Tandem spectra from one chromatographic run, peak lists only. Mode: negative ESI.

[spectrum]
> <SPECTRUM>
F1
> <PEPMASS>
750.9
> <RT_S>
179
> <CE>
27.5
peak_mz   Rel. Int.
===================
255.1     38
375.1     100

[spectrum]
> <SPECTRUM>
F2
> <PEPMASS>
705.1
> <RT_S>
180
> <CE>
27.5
peak_mz   Rel. Int.
===================
594.0     100

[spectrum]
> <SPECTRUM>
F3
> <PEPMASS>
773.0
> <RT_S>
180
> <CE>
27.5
peak_mz   Rel. Int.
===================
397.1     19
457.2     9
533.1     16
535.3     4
653.1     100
655.1     4
753.5     4

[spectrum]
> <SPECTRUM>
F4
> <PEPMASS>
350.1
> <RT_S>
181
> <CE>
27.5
peak_mz   Rel. Int.
===================
306.1     100

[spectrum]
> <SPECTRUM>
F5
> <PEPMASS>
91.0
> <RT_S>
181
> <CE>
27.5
peak_mz   Rel. Int.
===================
59.0      5
70.9      8
89.0      3
91.0      100

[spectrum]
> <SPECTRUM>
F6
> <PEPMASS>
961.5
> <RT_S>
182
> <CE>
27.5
peak_mz   Rel. Int.
===================
815.0     20
919.1     60
919.9     38
927.9     32
928.7     26
929.5     19
935.1     79
936.0     23
944.0     100
945.1     26

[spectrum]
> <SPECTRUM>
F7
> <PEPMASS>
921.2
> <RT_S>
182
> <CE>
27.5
peak_mz   Rel. Int.
===================
787.9     10
809.4     77
810.1     89
890.2     100
890.9     27
897.2     15
898.3     13
899.4     10
903.4     55
911.9     18

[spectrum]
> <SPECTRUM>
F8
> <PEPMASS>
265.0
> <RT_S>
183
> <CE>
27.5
peak_mz   Rel. Int.
===================
151.9     4
194.0     100
195.1     11
206.0     14
223.1     4

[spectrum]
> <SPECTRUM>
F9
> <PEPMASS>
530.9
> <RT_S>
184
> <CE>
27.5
peak_mz   Rel. Int.
===================
265.1     100

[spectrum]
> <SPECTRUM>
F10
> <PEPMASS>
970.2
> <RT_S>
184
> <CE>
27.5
peak_mz   Rel. Int.
===================
349.2     6
737.1     23
738.0     4
746.0     7
777.1     9
786.0     36
786.9     5
952.2     100
953.1     31

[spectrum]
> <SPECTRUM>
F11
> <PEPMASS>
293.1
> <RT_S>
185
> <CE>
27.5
peak_mz   Rel. Int.
===================
249.0     100
250.0     10

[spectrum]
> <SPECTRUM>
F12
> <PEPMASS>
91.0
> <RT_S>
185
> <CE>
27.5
peak_mz   Rel. Int.
===================
59.0      4
71.0      8
88.9      4
90.8      100

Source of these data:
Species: Rattus norvegicus
Instrument: Thermo Q Exactive Orbitrap
Method: negative mode, reversed phase C18-PFP
Material: brain tissue
Sample: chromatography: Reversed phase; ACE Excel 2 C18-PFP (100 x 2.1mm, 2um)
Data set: Cocaine administration and withdrawal
